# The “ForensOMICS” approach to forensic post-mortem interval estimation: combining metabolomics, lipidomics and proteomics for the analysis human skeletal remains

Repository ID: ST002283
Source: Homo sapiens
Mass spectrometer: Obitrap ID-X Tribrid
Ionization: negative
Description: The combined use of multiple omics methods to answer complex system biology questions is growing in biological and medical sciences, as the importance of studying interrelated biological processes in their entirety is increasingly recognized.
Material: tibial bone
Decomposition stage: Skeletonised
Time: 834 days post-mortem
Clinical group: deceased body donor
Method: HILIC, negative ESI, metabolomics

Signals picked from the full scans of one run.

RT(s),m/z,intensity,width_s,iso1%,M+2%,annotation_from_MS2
87,368.081,2.4e5,9,-,-,
89,378.273,2.1e6,7,9,-,
89,658.397,3.4e5,7,43,20,
89,544.311,3.0e5,7,31,10,
89,616.350,2.4e5,7,42,14,
89,405.266,2.2e5,8,28,-,
89,403.286,2.4e5,6,25,-,
92,517.297,4.6e5,7,-,-,
92,412.121,6.3e5,8,-,-,
96,559.344,1.1e6,8,36,9,
96,445.258,5.2e6,8,27,3,
96,489.284,5.7e5,8,29,-,
96,726.384,3.6e5,9,51,20,
96,423.164,3.0e5,7,20,-,
96,612.297,2.9e5,9,42,41,
97,684.337,2.6e5,8,40,-,
98,387.112,3.0e5,5,-,-,
98,539.206,2.2e5,2,-,-,
99,362.968,3.6e6,4,9,-,
99,394.974,7.9e5,4,-,-,
99,441.158,5.4e5,4,17,-,
99,510.179,3.5e5,3,-,-,
99,482.185,3.2e5,3,-,-,
99,593.255,2.7e5,5,55,-,
99,536.234,2.6e5,5,55,-,C24H34N5O9-
99,581.216,2.6e5,3,-,-,
99,583.229,2.4e5,3,-,-,
99,456.169,2.4e5,4,-,-,
99,469.153,2.3e5,3,-,-,
99,553.222,2.3e5,4,-,-,
99,512.195,2.1e5,3,-,-,
99,695.242,2.1e5,4,-,-,
99,640.291,2.1e5,2,-,-,
99,353.065,3.5e5,5,-,-,
99,582.288,2.5e5,5,-,-,
99,467.224,2.4e5,6,-,-,
99,524.195,2.3e5,4,-,-,
99,745.238,2.2e5,4,-,-,
100,412.964,4.9e6,5,9,-,
100,368.975,1.8e6,5,8,-,
100,609.384,3.4e5,5,-,-,
100,373.171,3.1e5,6,-,-,
100,497.235,2.6e5,5,-,-,
100,427.142,2.2e5,3,-,-,
100,623.400,3.8e5,5,36,-,
100,396.187,3.2e5,6,-,-,
100,511.250,2.9e5,5,-,-,
100,354.126,2.7e5,3,-,-,
100,398.202,2.6e5,6,-,-,
100,444.970,2.5e5,5,-,-,
100,525.266,2.4e5,7,-,-,
100,426.197,2.4e5,5,-,-,
100,440.213,2.3e5,6,-,-,
100,595.369,2.3e5,4,-,-,
100,518.223,2.1e5,5,-,-,
101,637.415,3.2e5,5,39,-,
102,462.961,9.2e5,5,12,-,
102,654.106,2.8e5,5,-,-,
102,424.218,2.6e5,6,-,-,
102,410.202,3.6e5,5,-,-,
102,512.958,3.2e5,5,-,-,
102,418.971,2.5e5,5,-,-,
102,412.218,2.3e5,6,-,-,
103,651.431,3.1e5,6,33,-,
103,476.976,2.9e5,5,-,-,
103,534.982,2.4e5,6,-,-,
104,666.057,1.8e6,11,48,-,
105,665.446,2.2e5,6,44,-,
105,475.269,2.1e5,11,29,-,
106,668.060,2.3e5,10,28,-,
108,421.224,5.7e5,6,26,-,
109,592.275,5.5e5,8,-,-,
109,513.016,3.7e5,7,-,-,
109,365.138,2.4e5,7,27,-,
109,515.128,2.1e5,6,-,-,
110,379.154,7.1e5,6,29,-,
110,421.278,5.0e5,15,-,-,
110,447.141,3.7e5,5,14,-,
110,353.198,3.4e5,8,25,-,
110,397.224,2.9e5,9,16,-,
110,452.920,2.7e5,10,11,-,
111,384.933,3.0e5,10,-,-,
111,546.269,2.4e5,9,43,-,
112,519.278,3.3e5,14,27,-,
114,473.274,2.2e5,9,-,-,
115,393.170,7.2e5,9,21,-,
116,461.157,2.8e5,9,24,-,
116,576.280,2.2e5,5,28,-,
120,489.275,3.4e6,5,29,5,
120,407.185,4.3e5,6,25,-,
120,367.230,2.4e5,8,25,-,
121,639.463,4.9e5,5,44,-,
121,661.446,2.3e5,5,43,12,
122,491.264,2.4e5,6,29,-,
122,537.269,2.4e5,6,40,-,
123,381.229,4.4e5,6,23,-,
123,605.479,3.0e5,8,41,14,
123,503.219,2.8e5,15,-,-,
124,615.009,4.5e5,6,15,-,
124,473.280,5.3e6,5,31,5,C28H42O4P-
124,619.494,4.1e5,8,45,-,
124,425.256,4.0e5,5,24,-,
124,381.245,3.1e5,6,25,-,
124,429.299,2.6e5,11,-,-,
124,469.282,2.3e5,6,25,-,
125,773.546,1.1e6,5,56,16,
125,571.491,3.8e5,7,35,8,
125,457.280,3.0e5,5,30,-,
125,637.479,2.6e5,9,46,-,
125,357.216,3.3e5,7,23,35,
125,503.285,3.0e5,6,29,22,
126,599.523,1.6e7,6,40,9,C36H71O6-
126,367.244,5.2e6,11,22,3,
126,621.504,4.7e6,8,39,9,C36H70NaO6-
126,689.492,1.2e6,9,39,10,
127,363.219,1.4e6,4,20,-,
127,597.507,7.3e5,9,44,-,
127,484.308,5.7e5,12,-,-,
127,943.751,5.5e5,6,66,20,
127,383.218,2.8e5,12,-,-,
127,489.275,4.2e6,4,33,6,
127,631.531,1.9e6,11,48,12,
127,511.304,8.9e5,5,30,16,
127,399.182,8.2e5,8,30,6,
127,1011.738,2.8e5,7,59,-,
128,355.153,2.8e5,6,24,-,
128,429.215,2.3e5,11,23,20,
128,435.232,9.5e5,13,23,4,
128,757.479,3.3e5,10,-,-,
128,657.528,2.3e5,13,-,-,
129,745.617,5.3e5,14,59,-,
129,703.570,2.9e5,14,53,22,
130,598.394,3.6e5,15,43,15,
130,681.001,3.1e5,6,22,-,
131,523.069,2.6e5,5,22,23,
131,419.048,2.5e5,6,30,-,
131,521.071,2.5e5,6,-,-,
133,536.336,3.2e5,6,39,-,
135,521.386,5.5e5,5,29,5,
136,479.138,2.5e5,5,23,-,
138,513.098,2.9e5,6,26,101,
139,525.085,4.4e5,5,28,26,
139,523.087,3.7e5,5,28,-,
140,553.315,4.6e5,5,39,-,
141,559.045,6.5e5,5,26,47,
141,557.048,4.5e5,5,26,-,
143,391.250,4.7e5,5,20,4,
144,669.455,2.6e5,6,49,10,
144,540.328,2.5e5,6,25,-,
146,701.424,3.5e5,6,48,-,
147,403.116,2.5e5,5,29,-,
147,765.534,2.3e5,6,41,17,
147,763.519,2.2e5,7,45,-,
148,779.550,4.6e5,6,48,14,
148,479.327,2.8e5,5,34,-,
149,437.101,1.2e7,5,31,5,
149,777.535,3.6e5,9,42,-,
149,368.081,3.1e5,52,-,-,
149,505.209,2.7e5,5,38,16,
152,405.266,3.1e5,7,23,-,
152,353.141,2.8e5,5,21,-,
154,416.372,3.2e6,5,26,4,
154,417.132,5.0e5,5,25,5,
156,549.417,1.7e6,5,38,7,
157,477.122,1.1e6,5,25,66,
157,793.566,2.5e5,10,54,10,
158,708.469,3.0e5,5,47,12,
158,463.341,3.0e5,5,34,-,C28H47O5-
166,570.384,2.3e5,3,31,-,
166,543.366,2.2e5,4,43,35,
167,485.315,8.9e5,4,31,11,
167,805.566,4.8e5,10,47,-,
167,394.261,4.6e5,3,-,-,
167,481.328,3.0e5,2,31,32,
167,667.462,2.4e5,4,41,-,
167,417.132,6.3e5,5,25,8,
167,553.394,5.3e5,4,32,-,
167,475.341,3.9e5,5,36,-,C29H47O5-
167,468.342,3.7e5,5,28,-,
167,495.313,3.2e5,4,41,-,
167,486.305,2.8e5,5,34,-,
167,439.282,2.4e5,4,-,-,
168,505.391,3.6e6,5,33,5,
168,722.485,7.2e5,5,49,14,
168,609.490,3.5e5,8,23,-,
168,593.476,2.8e5,8,45,-,
168,440.283,2.1e5,6,-,-,
168,371.315,5.5e5,6,33,-,
168,450.331,4.3e5,5,24,-,
168,779.550,3.0e5,7,53,18,
169,465.302,1.0e7,4,30,3,
169,564.263,3.4e5,7,38,-,
169,797.575,2.4e5,5,50,19,
169,533.289,2.2e5,5,30,-,
170,355.156,4.8e6,8,26,3,
170,511.471,2.1e6,4,36,7,C32H63O4-
170,482.358,9.3e5,6,30,-,
170,587.505,7.7e5,6,49,10,
170,450.313,7.1e5,20,-,-,
170,419.318,5.0e5,13,33,-,
170,384.933,3.5e5,13,-,-,
170,520.908,3.1e5,9,-,-,
170,353.162,2.4e5,8,-,-,
170,446.904,2.4e5,11,-,-,
170,577.394,4.5e5,5,33,-,
170,378.916,2.4e5,13,-,-,
170,509.328,2.3e5,4,41,-,
171,377.271,1.7e7,8,25,2,
171,469.284,1.0e6,5,31,5,
171,579.410,9.3e5,5,31,-,
171,608.487,8.4e5,6,-,-,
171,544.311,5.7e5,8,34,14,
171,405.266,5.5e5,7,28,-,
171,511.331,4.8e5,5,32,-,
171,652.463,4.4e5,6,50,12,
171,452.921,3.8e5,11,14,-,
171,374.130,3.1e5,8,28,42,
171,569.334,3.1e5,9,39,15,
171,691.534,3.0e5,8,55,20,
171,421.283,3.0e5,8,32,-,
171,594.393,2.7e5,5,45,-,
171,405.302,2.1e5,9,35,-,
171,475.375,2.1e5,5,24,-,
171,491.357,4.4e6,17,37,8,
171,453.393,3.0e6,5,30,5,C28H53O4-
171,449.310,2.3e6,17,-,-,
171,567.410,9.3e5,5,36,8,
171,693.478,6.6e5,6,45,10,
171,658.397,6.3e5,15,50,21,
171,470.358,5.1e5,4,24,-,
171,616.350,4.2e5,15,47,18,
171,537.486,4.1e5,4,44,-,C34H65O4-
171,807.580,4.0e5,10,49,16,
171,580.528,3.5e5,5,38,-,
171,403.286,3.5e5,9,25,-,
172,681.478,2.6e5,5,59,21,
173,379.267,9.7e5,12,-,-,
173,613.520,5.2e5,7,46,12,
173,563.502,2.3e5,7,32,-,
174,367.242,9.8e5,9,21,39,
175,481.328,2.7e5,9,31,43,
176,381.172,1.5e6,7,25,3,
176,479.408,4.9e5,8,-,-,
177,707.493,4.2e5,5,45,10,
177,496.373,3.6e5,5,30,-,
177,513.363,2.7e5,4,27,-,
178,821.597,5.0e5,9,46,16,
179,819.582,3.0e5,8,55,-,
179,577.445,2.2e5,4,41,-,
180,655.156,4.2e5,5,51,43,
182,505.424,4.1e5,8,38,8,
184,835.612,3.2e5,13,52,-,
185,510.389,2.4e5,6,34,6,
187,833.597,3.0e5,9,51,-,
191,681.478,8.7e5,6,40,10,C36H65N4O8-
191,531.407,4.5e5,5,30,-,
191,671.449,4.2e5,5,41,33,
191,795.455,3.3e5,5,47,-,
191,485.315,1.7e6,6,36,7,C32H41N2O2-
191,370.273,1.0e6,6,27,4,C24H36NO2-
191,381.335,2.2e5,19,-,-,
191,548.311,2.2e5,6,34,9,
191,433.269,2.2e5,5,24,-,
193,1007.582,1.4e6,5,66,24,
194,473.315,6.2e5,5,34,6,
194,355.320,3.8e5,18,-,-,C22H43O3-
194,997.553,3.3e5,5,59,46,
194,707.493,5.2e5,6,41,10,
194,467.408,2.9e5,16,35,-,C29H55O4-
194,697.464,2.4e5,6,-,-,
196,521.382,5.9e5,6,31,8,
196,511.331,4.2e5,12,37,-,
197,396.289,3.1e5,11,34,-,
198,533.422,6.9e6,7,34,6,
198,685.465,1.3e6,6,43,34,
198,809.470,8.9e5,4,54,18,
198,763.480,4.2e5,4,46,13,
198,601.409,2.4e5,6,32,13,
201,695.493,2.8e6,7,41,12,C37H67N4O8-
201,467.304,4.8e5,6,37,-,
201,354.278,3.3e5,6,24,-,
201,483.299,1.4e6,6,36,-,
201,712.483,5.6e5,10,-,-,
201,1033.597,4.9e5,13,68,26,
201,588.428,4.2e5,7,40,-,
201,508.347,2.9e5,15,-,-,
201,499.331,2.3e5,11,-,-,
202,409.366,3.5e5,5,34,-,
203,481.424,5.5e6,7,33,6,C30H57O4-
203,399.346,1.8e6,7,26,4,C24H47O4-
203,367.242,9.7e5,6,21,37,
203,503.406,3.0e5,7,35,-,
203,659.399,2.2e5,12,-,-,
203,721.509,4.1e6,6,43,11,
203,713.480,4.2e5,7,38,11,
203,497.315,3.6e5,5,42,-,
203,650.534,3.5e5,5,37,11,
203,493.320,2.7e5,5,35,9,
204,383.187,3.4e6,6,28,3,
204,711.480,1.1e6,6,-,-,
204,509.315,5.0e5,6,38,-,
204,394.261,4.6e5,9,24,17,
204,379.267,4.3e5,9,26,-,
204,567.533,4.2e5,3,44,10,
204,615.536,3.3e5,7,57,20,
204,738.499,2.8e5,7,46,-,
204,493.357,2.7e5,12,30,-,
204,544.311,2.6e5,6,38,-,
204,959.773,2.2e5,5,57,22,
204,1007.581,1.2e6,5,64,21,
204,435.382,3.6e5,6,29,-,
204,997.552,3.2e5,5,61,48,
204,1024.572,2.5e5,7,72,24,
205,615.481,2.6e5,7,45,12,
206,362.281,2.1e5,5,21,32,
206,709.509,5.3e6,5,44,11,
206,699.480,1.4e6,5,44,35,
206,427.352,3.9e5,5,23,-,
206,947.773,2.6e5,5,58,15,
206,372.310,2.3e5,5,-,-,
206,469.320,2.2e5,6,34,-,
208,823.486,5.5e5,5,52,20,
209,729.175,3.1e5,5,-,-,
211,735.525,2.6e6,6,47,12,
211,590.443,1.0e6,6,38,7,C32H64NO6S-
211,803.512,3.5e5,6,42,12,
212,725.496,1.0e6,6,53,39,
212,849.501,7.8e5,6,56,22,
212,752.515,4.2e5,6,41,12,
212,507.440,3.7e5,9,37,9,C32H59O4-
212,369.335,2.4e5,20,-,-,
214,427.232,4.7e6,5,31,5,
214,417.203,8.2e5,6,27,38,
214,381.227,3.2e5,6,24,7,
217,634.469,1.2e6,6,41,9,
221,961.600,4.7e5,6,64,22,
225,354.278,2.3e6,5,28,3,C24H36NO-
226,1025.605,3.4e5,6,56,44,
226,574.448,2.6e5,5,25,-,
229,380.294,7.9e5,6,29,4,
229,695.493,1.3e6,6,45,11,
229,685.465,7.7e5,5,38,33,
229,809.470,5.0e5,6,60,22,
229,629.497,3.9e5,6,38,9,
229,712.483,3.8e5,5,66,23,
229,723.525,3.1e5,6,45,10,
229,763.480,2.5e5,5,43,11,
232,618.474,7.9e5,11,35,8,C34H68NO6S-
233,823.486,4.7e5,6,63,24,
233,709.509,1.3e6,6,50,13,
233,699.480,7.9e5,6,45,34,
233,777.496,2.1e5,6,48,-,
234,368.257,2.2e6,5,26,3,
234,513.346,6.6e5,6,36,7,
234,398.304,5.9e5,6,27,4,
234,469.258,2.3e5,5,20,62,
235,648.485,2.6e5,6,46,17,
235,726.499,5.9e5,8,62,29,
236,383.351,1.6e6,14,29,-,C24H47O3-
236,850.503,2.8e5,8,-,-,
236,737.531,2.5e5,7,16,-,
236,803.512,2.3e5,8,45,22,
236,1035.613,3.4e6,6,69,26,
236,735.525,2.0e6,6,-,-,
236,1025.584,8.1e5,6,61,-,
236,1028.586,2.2e5,5,29,-,
236,1103.600,2.2e5,6,67,-,
237,725.496,8.7e5,7,-,-,
237,989.605,2.7e5,6,69,27,
237,501.346,3.3e5,6,38,9,
238,736.528,8.5e5,6,-,-,
238,1061.628,7.4e5,6,64,25,
238,1052.604,5.0e5,6,70,-,
238,849.501,4.5e5,8,-,-,
238,1027.585,4.1e5,6,-,-,
238,1039.620,3.8e5,6,63,57,
238,752.515,3.3e5,7,-,-,
238,1149.590,2.3e5,5,80,37,
239,394.273,5.8e5,6,32,4,
244,723.525,5.4e6,7,44,11,
244,713.496,2.7e6,7,45,35,
244,837.501,1.9e6,7,61,21,
244,791.512,8.5e5,6,44,12,
244,762.535,4.4e5,7,48,12,
244,561.453,3.7e5,6,-,-,
244,437.398,2.6e5,11,34,-,
246,740.515,2.0e6,10,-,-,
246,511.331,4.0e5,6,39,-,
248,863.516,2.0e6,8,58,20,
248,766.530,1.2e6,8,49,11,
248,817.527,9.9e5,7,54,11,
248,749.540,5.8e6,9,47,12,
248,739.512,3.1e6,8,-,-,
248,741.512,1.3e6,9,37,8,
248,788.551,5.1e5,7,44,-,
250,703.533,2.4e5,9,-,-,
251,1021.687,4.5e5,7,68,28,
251,1011.658,2.8e5,6,63,54,
251,463.413,2.9e5,6,35,-,
252,1049.629,5.5e5,6,81,27,
